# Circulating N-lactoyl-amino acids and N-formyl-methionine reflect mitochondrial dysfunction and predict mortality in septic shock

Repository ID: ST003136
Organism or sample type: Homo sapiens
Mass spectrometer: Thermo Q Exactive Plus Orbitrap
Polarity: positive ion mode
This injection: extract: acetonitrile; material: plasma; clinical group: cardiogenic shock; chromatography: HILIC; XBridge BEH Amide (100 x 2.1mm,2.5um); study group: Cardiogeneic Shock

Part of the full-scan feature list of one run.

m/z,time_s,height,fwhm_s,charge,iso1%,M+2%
124.083,138,2.7e5,26,-,-,-
438.298,138,1.6e5,13,-,-,-
509.344,138,1.0e5,23,-,-,-
530.323,138,9.8e4,18,-,-,-
780.552,138,8.3e4,17,-,-,-
166.062,138,7.0e4,20,-,-,-
256.263,138,6.9e4,44,-,-,-
178.035,138,5.9e4,56,-,-,-
194.085,138,5.9e4,13,-,-,-
145.170,138,5.3e4,20,-,-,-
127.050,138,5.0e4,12,-,-,-
127.030,138,4.9e4,8,-,-,-
508.376,139,9.2e5,23,-,-,-
503.296,139,8.0e5,21,-,-,-
527.296,139,5.8e5,23,-,-,-
481.313,139,5.5e5,24,-,-,-
104.107,139,5.1e5,25,-,-,-
130.086,139,4.1e5,16,-,-,-
478.329,139,3.6e5,9,1,42,-
528.310,139,3.3e5,14,-,-,-
490.364,139,1.5e5,8,-,-,-
502.427,139,1.4e5,17,-,-,-
495.963,139,1.3e5,8,2,76,-
104.105,139,1.2e5,23,-,-,-
128.071,139,1.0e5,28,-,-,-
600.282,139,7.3e4,15,-,-,-
110.184,139,7.1e4,10,-,-,-
184.116,139,6.3e4,11,-,-,-
399.346,139,4.4e4,17,-,-,-
496.302,140,1.2e6,25,1,22,-
578.392,140,1.1e6,27,1,36,-
496.310,140,1.0e6,26,1,17,-
154.050,140,5.4e5,12,1,10,-
328.248,140,1.8e5,23,-,-,-
470.315,140,1.7e5,19,-,-,-
133.086,140,9.9e4,11,-,-,-
414.321,140,7.5e4,10,-,-,-
163.133,140,5.5e4,13,-,-,-
104.107,141,4.4e5,7,-,-,-
989.656,141,2.4e5,12,1,50,-
151.061,141,1.3e5,7,-,-,-
963.640,141,1.2e5,17,1,48,-
157.975,141,8.3e4,38,-,-,-
511.394,141,8.2e4,7,-,-,-
201.139,141,6.6e4,11,-,-,-
987.640,141,5.9e4,7,-,-,-
183.113,142,5.7e5,12,-,-,-
127.087,142,1.7e5,11,-,-,-
973.624,142,1.6e5,12,1,42,-
338.232,142,1.5e5,23,-,-,-
259.177,142,1.5e5,10,-,-,-
500.351,142,1.4e5,20,-,-,-
997.623,142,1.3e5,19,1,44,-
267.145,142,8.0e4,6,-,-,-
977.654,142,7.9e4,20,-,-,-
466.292,142,7.1e4,21,-,-,-
162.055,142,5.9e4,11,-,-,-
223.105,142,5.5e4,10,-,-,-
534.295,143,1.1e6,18,1,27,6
175.048,143,5.3e5,13,1,9,-
177.066,143,3.5e5,12,-,-,-
417.319,143,2.9e5,25,-,-,-
98.060,143,1.3e5,13,-,-,-
552.378,143,1.2e5,18,-,-,-
119.086,143,1.1e5,17,-,-,-
492.308,143,7.7e4,31,-,-,-
251.128,143,6.4e4,18,-,-,-
141.066,143,5.9e4,11,-,-,-
317.150,143,5.9e4,9,-,-,-
206.067,143,5.8e4,56,-,-,-
148.039,143,5.0e4,11,-,-,-
166.107,143,4.2e4,6,-,-,-
504.309,145,2.9e5,22,1,41,-
448.306,145,2.4e5,17,1,34,-
440.277,145,1.1e5,19,-,-,-
574.317,145,9.6e4,13,-,-,-
456.299,145,8.2e4,13,-,-,-
124.076,145,7.9e4,8,-,-,-
108.044,145,6.9e4,13,-,-,-
269.059,145,5.7e4,16,-,-,-
160.097,146,1.1e6,7,1,10,-
219.088,146,7.4e5,10,1,13,-
540.365,146,3.2e5,18,1,33,-
516.306,146,3.2e5,10,1,29,-
483.364,146,2.2e5,19,-,-,-
129.066,146,2.1e5,11,-,-,-
658.287,146,1.8e5,20,-,-,-
104.992,146,1.3e5,18,-,-,-
386.290,146,1.3e5,29,1,28,-
279.170,146,1.3e5,14,-,-,-
168.113,146,1.2e5,12,-,-,-
452.277,146,1.1e5,28,-,-,-
178.086,146,1.0e5,10,-,-,-
157.097,146,9.5e4,12,-,-,-
548.276,146,8.4e4,7,-,-,-
241.093,146,7.4e4,11,-,-,-
130.065,146,7.3e4,11,-,-,-
313.085,146,6.4e4,11,-,-,-
143.082,146,5.8e4,12,-,-,-
185.092,146,5.7e4,7,-,-,-
203.154,146,5.7e4,11,-,-,-
148.097,146,5.3e4,7,-,-,-
995.607,146,5.1e4,5,-,-,-
362.253,146,5.1e4,4,-,-,-
595.349,146,4.8e4,7,-,-,-
115.087,146,4.5e4,10,-,-,-
809.587,146,3.9e4,10,-,-,-
223.118,147,1.7e5,7,-,-,-
72.081,147,1.7e5,44,-,-,-
449.197,147,1.7e5,10,-,-,-
168.066,147,1.6e5,11,-,-,-
328.187,147,1.5e5,12,-,-,-
524.275,147,1.5e5,10,1,39,-
142.086,147,1.4e5,9,-,-,-
182.079,147,1.3e5,10,-,-,-
532.280,147,7.8e4,7,-,-,-
134.081,147,7.2e4,6,-,-,-
238.107,147,7.1e4,15,-,-,-
194.081,147,6.8e4,10,-,-,-
526.360,147,6.8e4,7,-,-,-
147.055,147,6.7e4,46,-,-,-
240.144,147,6.3e4,6,-,-,-
112.051,147,6.0e4,10,-,-,-
268.175,147,6.0e4,5,-,-,-
95.024,147,5.8e4,9,-,-,-
251.077,147,5.6e4,7,-,-,-
235.174,147,5.5e4,6,-,-,-
311.070,147,5.3e4,7,-,-,-
293.186,147,4.9e4,9,-,-,-
232.091,147,4.3e4,14,-,-,-
168.077,147,4.1e4,7,-,-,-
500.276,148,6.3e5,13,1,24,-
476.276,148,3.4e5,21,1,23,-
109.032,148,3.4e5,7,-,-,-
455.296,148,3.3e5,24,-,-,-
490.291,148,3.2e5,11,1,27,-
145.097,148,1.2e5,9,-,-,-
388.306,148,1.0e5,23,-,-,-
165.077,148,7.4e4,12,-,-,-
412.306,148,5.4e4,12,-,-,-
236.165,148,4.2e4,10,-,-,-
687.185,150,1.0e6,7,1,32,7
260.059,150,5.0e5,11,1,10,-
167.056,150,4.1e5,11,1,8,-
506.264,150,1.1e5,10,-,-,-
516.249,150,9.3e4,9,1,26,-
522.257,150,5.5e4,10,-,-,-
492.186,150,4.6e4,22,-,-,-
141.004,150,4.3e4,9,-,-,-
76.352,150,4.2e4,5,-,-,-
521.136,151,8.1e4,7,-,-,-
282.041,151,5.0e4,9,-,-,-
96.044,152,1.4e5,12,-,-,-
302.233,152,1.4e5,18,1,19,-
189.038,152,9.9e4,11,-,-,-
180.102,152,8.1e4,17,-,-,-
218.154,152,4.3e4,14,-,-,-
211.020,152,4.3e4,11,-,-,-
172.040,153,6.6e5,4,-,-,-
167.079,153,1.5e5,10,-,-,-
267.128,153,6.9e4,14,-,-,-
265.116,156,5.9e4,42,-,-,-
140.068,156,4.4e4,21,-,-,-
312.217,157,4.1e5,21,-,-,-
102.066,157,3.8e5,12,-,-,-
256.025,157,3.1e5,12,1,9,-
137.060,157,3.1e5,11,1,9,-
154.086,157,2.0e5,12,-,-,-
105.037,157,1.3e5,15,-,-,-
213.123,157,1.2e5,12,-,-,-
217.017,157,1.2e5,14,-,-,-
195.116,157,8.2e4,12,-,-,-
169.035,157,7.5e4,14,-,-,-
232.064,157,7.1e4,15,-,-,-
562.348,157,5.3e4,19,-,-,-
528.298,157,5.2e4,27,-,-,-
293.981,157,4.0e4,12,-,-,-
191.017,158,1.9e5,9,-,-,-
188.014,158,1.4e5,10,-,-,-
90.037,158,1.3e5,12,-,-,-
208.112,158,1.2e5,11,-,-,-
237.038,158,1.0e5,11,-,-,-
278.007,158,9.7e4,12,-,-,-
132.048,158,8.6e4,12,-,-,-
271.999,158,7.2e4,12,-,-,-
603.400,158,6.7e4,11,1,38,-
384.274,158,5.4e4,23,-,-,-
705.339,158,4.9e4,10,1,42,-
167.093,159,9.9e5,5,-,-,-
113.071,159,1.5e5,12,-,-,-
85.028,159,9.0e4,6,-,-,-
199.083,161,5.3e5,12,1,8,-
221.065,161,2.4e5,12,1,8,-
181.108,161,2.0e5,11,1,11,-
211.119,161,1.1e5,11,-,-,-
171.088,161,1.1e5,12,-,-,-
152.054,161,6.5e4,12,-,-,-
116.071,162,5.1e5,12,1,5,-
108.048,162,6.5e4,10,-,-,-
899.636,162,5.8e4,27,-,-,-
